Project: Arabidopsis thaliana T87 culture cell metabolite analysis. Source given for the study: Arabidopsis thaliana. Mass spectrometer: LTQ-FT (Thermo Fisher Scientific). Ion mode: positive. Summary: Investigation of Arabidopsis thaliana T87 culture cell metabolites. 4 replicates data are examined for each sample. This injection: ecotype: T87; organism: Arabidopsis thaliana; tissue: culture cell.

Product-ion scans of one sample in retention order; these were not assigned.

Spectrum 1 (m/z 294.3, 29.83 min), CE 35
strong (>30%): 249.1
medium (5-30%): 250.1

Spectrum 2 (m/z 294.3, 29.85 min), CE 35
strong (>30%): 249.1
medium (5-30%): 250.1

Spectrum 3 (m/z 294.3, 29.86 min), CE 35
strong (>30%): 249.1
medium (5-30%): 250.2

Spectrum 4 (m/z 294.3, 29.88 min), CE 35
strong (>30%): 249.0
medium (5-30%): 250.1

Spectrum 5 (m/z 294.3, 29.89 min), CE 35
strong (>30%): 249.1
medium (5-30%): 250.0

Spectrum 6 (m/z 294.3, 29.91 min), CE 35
strong (>30%): 249.0
medium (5-30%): 250.0

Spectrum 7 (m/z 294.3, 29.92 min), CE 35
strong (>30%): 249.1
medium (5-30%): 250.1

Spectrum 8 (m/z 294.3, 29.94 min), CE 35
strong (>30%): 249.0
medium (5-30%): 250.1

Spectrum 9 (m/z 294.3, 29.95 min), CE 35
strong (>30%): 249.1
medium (5-30%): 250.2

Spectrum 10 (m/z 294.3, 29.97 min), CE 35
strong (>30%): 249.1
medium (5-30%): 250.1

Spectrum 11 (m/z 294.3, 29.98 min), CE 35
strong (>30%): 249.0
medium (5-30%): 250.1

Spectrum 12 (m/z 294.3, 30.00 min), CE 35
strong (>30%): 249.0
medium (5-30%): 250.1

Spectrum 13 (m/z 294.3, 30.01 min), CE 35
strong (>30%): 249.1
medium (5-30%): 250.1

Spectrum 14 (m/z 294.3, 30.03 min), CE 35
strong (>30%): 249.1
medium (5-30%): 250.1

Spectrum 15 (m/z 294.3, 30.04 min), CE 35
strong (>30%): 249.0
medium (5-30%): 250.1

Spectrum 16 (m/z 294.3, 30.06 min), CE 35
strong (>30%): 249.1
medium (5-30%): 250.1

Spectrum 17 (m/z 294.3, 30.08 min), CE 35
strong (>30%): 249.1
medium (5-30%): 250.1

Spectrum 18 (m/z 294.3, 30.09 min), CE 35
strong (>30%): 249.0
medium (5-30%): 250.0

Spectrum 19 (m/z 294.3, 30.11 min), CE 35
strong (>30%): 249.0
medium (5-30%): 250.0

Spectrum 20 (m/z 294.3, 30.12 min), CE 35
strong (>30%): 249.1
medium (5-30%): 250.1

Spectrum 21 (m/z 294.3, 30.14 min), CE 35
strong (>30%): 249.1
medium (5-30%): 250.1

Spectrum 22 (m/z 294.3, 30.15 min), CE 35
strong (>30%): 249.1
medium (5-30%): 250.0

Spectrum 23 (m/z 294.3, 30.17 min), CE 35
strong (>30%): 249.0
medium (5-30%): 250.1

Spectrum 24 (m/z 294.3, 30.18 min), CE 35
strong (>30%): 249.1
medium (5-30%): 250.0

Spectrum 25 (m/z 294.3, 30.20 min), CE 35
strong (>30%): 249.0
medium (5-30%): 250.1

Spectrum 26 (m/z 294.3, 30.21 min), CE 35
strong (>30%): 249.1
medium (5-30%): 250.1

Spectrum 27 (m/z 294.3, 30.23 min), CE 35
strong (>30%): 249.1
medium (5-30%): 250.1

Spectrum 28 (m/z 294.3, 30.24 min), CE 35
strong (>30%): 249.0
medium (5-30%): 250.1

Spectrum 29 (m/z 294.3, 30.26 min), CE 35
strong (>30%): 249.0
medium (5-30%): 250.0

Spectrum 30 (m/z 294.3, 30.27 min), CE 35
strong (>30%): 249.1
medium (5-30%): 250.2

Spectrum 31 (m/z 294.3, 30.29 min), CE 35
strong (>30%): 249.0
medium (5-30%): 250.2

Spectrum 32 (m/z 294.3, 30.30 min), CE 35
strong (>30%): 249.1
medium (5-30%): 250.1

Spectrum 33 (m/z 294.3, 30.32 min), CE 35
strong (>30%): 249.0
medium (5-30%): 250.2

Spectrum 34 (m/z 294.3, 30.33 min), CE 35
strong (>30%): 249.1
medium (5-30%): 250.1

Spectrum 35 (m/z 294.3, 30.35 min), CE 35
strong (>30%): 249.0
medium (5-30%): 250.1

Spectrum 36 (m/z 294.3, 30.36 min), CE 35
strong (>30%): 249.1
medium (5-30%): 250.1

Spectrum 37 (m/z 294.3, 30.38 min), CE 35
strong (>30%): 249.1
medium (5-30%): 250.0

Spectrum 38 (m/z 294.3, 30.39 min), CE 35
strong (>30%): 249.0
medium (5-30%): 250.1

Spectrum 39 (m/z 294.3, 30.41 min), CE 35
strong (>30%): 249.0
medium (5-30%): 250.2

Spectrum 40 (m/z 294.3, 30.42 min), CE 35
strong (>30%): 249.0
medium (5-30%): 250.1

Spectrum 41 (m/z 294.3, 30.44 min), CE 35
strong (>30%): 249.0
medium (5-30%): 250.1

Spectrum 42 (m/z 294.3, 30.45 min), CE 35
strong (>30%): 249.0
medium (5-30%): 250.1

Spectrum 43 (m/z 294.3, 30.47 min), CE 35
strong (>30%): 249.1
medium (5-30%): 250.1

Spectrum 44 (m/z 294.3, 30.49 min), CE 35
strong (>30%): 249.0
medium (5-30%): 250.1

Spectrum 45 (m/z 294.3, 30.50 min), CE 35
strong (>30%): 249.0
medium (5-30%): 250.2

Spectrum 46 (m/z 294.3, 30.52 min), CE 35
strong (>30%): 249.1
medium (5-30%): 250.1

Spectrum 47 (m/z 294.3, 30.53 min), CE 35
strong (>30%): 249.1
medium (5-30%): 250.1

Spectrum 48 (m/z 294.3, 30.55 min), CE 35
strong (>30%): 249.0
medium (5-30%): 250.1
weak (<5%): 173.0

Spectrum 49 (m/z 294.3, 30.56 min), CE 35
strong (>30%): 249.0
medium (5-30%): 250.0

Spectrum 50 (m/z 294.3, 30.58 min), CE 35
strong (>30%): 249.0
medium (5-30%): 250.0

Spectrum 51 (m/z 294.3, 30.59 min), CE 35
strong (>30%): 249.0
medium (5-30%): 250.1

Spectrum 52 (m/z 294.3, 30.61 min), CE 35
strong (>30%): 249.1
medium (5-30%): 250.1

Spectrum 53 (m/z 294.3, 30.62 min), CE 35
strong (>30%): 249.0
medium (5-30%): 250.0

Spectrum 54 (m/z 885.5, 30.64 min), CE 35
strong (>30%): 792.1 792.9 797.3 812.4 822.5 823.3 826.5 829.8 837.5 845.1 847.1 857.2 865.3
medium (5-30%): 780.7 821.3 824.2 868.6 869.4

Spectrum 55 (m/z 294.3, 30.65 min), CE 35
strong (>30%): 249.0
medium (5-30%): 250.1

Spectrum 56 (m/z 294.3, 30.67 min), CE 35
strong (>30%): 249.0
medium (5-30%): 250.1

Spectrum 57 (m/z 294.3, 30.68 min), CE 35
strong (>30%): 249.1
medium (5-30%): 250.2

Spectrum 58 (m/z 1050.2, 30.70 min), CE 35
strong (>30%): 889.3 923.0 954.8 974.1 980.6 984.8 993.4 1002.9 1006.2 1011.6 1015.3 1021.7 1025.5 1027.7 1028.9 1031.4 1032.2 1033.7

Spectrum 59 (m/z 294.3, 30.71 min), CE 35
strong (>30%): 249.1
medium (5-30%): 250.1

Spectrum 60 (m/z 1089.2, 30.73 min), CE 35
strong (>30%): 920.5 941.0 943.6 944.7 945.5 972.8 990.6 1000.5 1003.3 1007.9 1043.0 1045.7 1052.1 1056.4 1058.7 1068.3 1069.9 1072.7

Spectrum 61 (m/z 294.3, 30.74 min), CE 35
strong (>30%): 249.1
medium (5-30%): 250.2

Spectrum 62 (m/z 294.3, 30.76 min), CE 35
strong (>30%): 249.0
medium (5-30%): 250.0

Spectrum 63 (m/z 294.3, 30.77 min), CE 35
strong (>30%): 249.1
medium (5-30%): 250.1

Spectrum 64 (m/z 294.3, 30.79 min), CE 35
strong (>30%): 249.1
medium (5-30%): 250.0

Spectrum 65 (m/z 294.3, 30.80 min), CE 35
strong (>30%): 249.0
medium (5-30%): 250.0

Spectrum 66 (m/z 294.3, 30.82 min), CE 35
strong (>30%): 249.0
medium (5-30%): 250.1

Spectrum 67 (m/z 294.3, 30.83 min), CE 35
strong (>30%): 249.1
medium (5-30%): 250.1

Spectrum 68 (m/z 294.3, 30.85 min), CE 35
strong (>30%): 249.0
medium (5-30%): 250.1

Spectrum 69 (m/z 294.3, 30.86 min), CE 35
strong (>30%): 249.0
medium (5-30%): 250.1

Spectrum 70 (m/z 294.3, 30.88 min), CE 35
strong (>30%): 249.0
medium (5-30%): 250.0

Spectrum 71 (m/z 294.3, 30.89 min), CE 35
strong (>30%): 249.1
medium (5-30%): 250.0

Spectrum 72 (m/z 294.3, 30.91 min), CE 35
strong (>30%): 249.1
medium (5-30%): 250.1

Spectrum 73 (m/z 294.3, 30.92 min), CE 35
strong (>30%): 249.1
medium (5-30%): 250.1

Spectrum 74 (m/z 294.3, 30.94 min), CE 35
strong (>30%): 249.0
medium (5-30%): 250.1
